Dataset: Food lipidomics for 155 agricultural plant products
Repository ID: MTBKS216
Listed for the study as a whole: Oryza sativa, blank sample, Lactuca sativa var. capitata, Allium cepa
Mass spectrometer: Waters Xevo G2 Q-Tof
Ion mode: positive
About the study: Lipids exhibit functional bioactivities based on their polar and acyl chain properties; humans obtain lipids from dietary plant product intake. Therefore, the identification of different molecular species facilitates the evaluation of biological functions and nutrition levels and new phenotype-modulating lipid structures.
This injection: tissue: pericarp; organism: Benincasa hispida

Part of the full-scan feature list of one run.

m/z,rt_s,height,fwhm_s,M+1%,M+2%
752.699,494,3.3e2,5,-,-
797.544,495,4.1e2,6,-,-
1004.874,495,3.6e2,2,-,-
988.845,495,1.3e3,5,-,-
946.789,495,4.2e2,4,-,-
928.793,496,6.2e2,5,-,-
155.118,496,6.1e2,12,-,-
1288.043,496,4.7e2,5,-,-
990.867,496,4.7e2,5,-,-
754.688,496,3.4e2,3,-,-
835.760,497,5.1e2,6,-,-
575.504,497,3.9e2,5,-,-
809.744,497,7.2e2,2,-,-
837.763,497,5.8e2,3,-,-
149.023,498,8.2e2,11,-,-
928.812,498,5.7e2,7,-,-
170.156,498,4.8e2,3,-,-
798.740,498,4.8e2,3,-,-
114.094,498,4.3e2,4,-,-
941.822,499,6.5e2,2,-,-
1287.045,499,5.7e2,3,-,-
129.103,499,5.0e2,6,-,-
409.395,499,4.4e2,4,-,-
142.121,499,4.3e2,2,-,-
876.793,499,4.0e2,5,-,-
879.766,499,3.3e2,6,-,-
147.931,499,1.1e3,30,-,-
139.122,499,4.7e2,3,-,-
726.675,499,6.9e2,2,-,-
808.738,499,5.8e2,4,-,-
156.141,499,5.2e2,4,-,-
927.834,499,4.8e2,2,-,-
279.159,499,3.8e2,3,-,-
198.157,500,9.0e2,2,-,-
712.485,500,7.7e2,3,-,-
716.516,500,6.9e2,4,-,-
734.682,500,5.6e2,2,-,-
689.492,500,3.7e2,8,-,-
714.510,500,9.1e2,6,-,-
941.855,500,3.5e2,2,-,-
128.106,500,1.0e3,3,-,-
169.127,500,5.8e2,2,-,-
823.747,500,5.5e2,2,-,-
301.218,500,5.0e2,3,-,-
111.090,500,4.7e2,2,-,-
864.787,500,3.7e2,3,-,-
837.768,501,8.4e2,4,-,-
838.774,501,7.7e2,5,-,-
786.685,501,4.9e2,4,-,-
735.685,501,3.4e2,3,-,-
685.663,501,1.1e3,3,-,-
838.784,501,9.7e2,2,-,-
893.539,501,5.3e2,4,-,-
450.359,501,4.1e2,6,-,-
128.109,501,8.9e2,1,-,-
690.513,501,7.2e2,1,-,-
427.378,501,4.5e2,3,-,-
978.871,501,4.0e2,4,-,-
725.668,501,3.8e2,5,-,-
713.658,502,7.0e2,2,-,-
824.771,502,6.2e2,3,-,-
726.709,502,5.7e2,2,-,-
142.125,502,5.5e2,1,-,-
873.603,502,5.2e2,2,-,-
167.031,502,5.2e2,2,-,-
717.443,502,4.1e2,2,-,-
674.639,502,3.8e2,3,-,-
758.572,502,4.6e2,3,-,-
537.457,502,3.8e2,2,-,-
866.816,502,3.7e2,2,-,-
199.172,502,3.7e2,2,-,-
872.584,502,1.2e3,2,-,-
914.802,502,5.7e2,2,-,-
756.550,502,4.4e2,2,-,-
782.569,502,4.1e2,8,-,-
139.120,502,4.6e2,3,-,-
693.449,502,4.0e2,3,-,-
713.495,502,3.8e2,2,-,-
894.553,502,3.6e2,2,-,-
1005.890,502,3.4e2,2,-,-
207.160,503,4.8e2,2,-,-
714.664,503,6.5e2,3,-,-
912.798,503,3.6e2,6,-,-
861.769,503,3.6e2,2,-,-
834.748,503,5.5e2,5,-,-
786.669,503,5.3e2,3,-,-
114.092,503,4.8e2,11,-,-
167.037,503,4.3e2,1,-,-
798.730,503,3.6e2,4,-,-
734.677,503,3.5e2,1,-,-
705.644,503,1.2e3,6,-,-
673.645,503,7.0e2,2,-,-
912.807,503,6.0e2,3,75,-
782.740,503,3.8e2,3,-,-
537.435,503,3.4e2,2,-,-
158.154,503,3.4e2,5,-,-
873.570,504,5.4e2,2,-,-
969.837,504,4.2e2,3,-,-
690.500,504,1.1e3,2,-,-
901.802,504,6.3e2,1,-,-
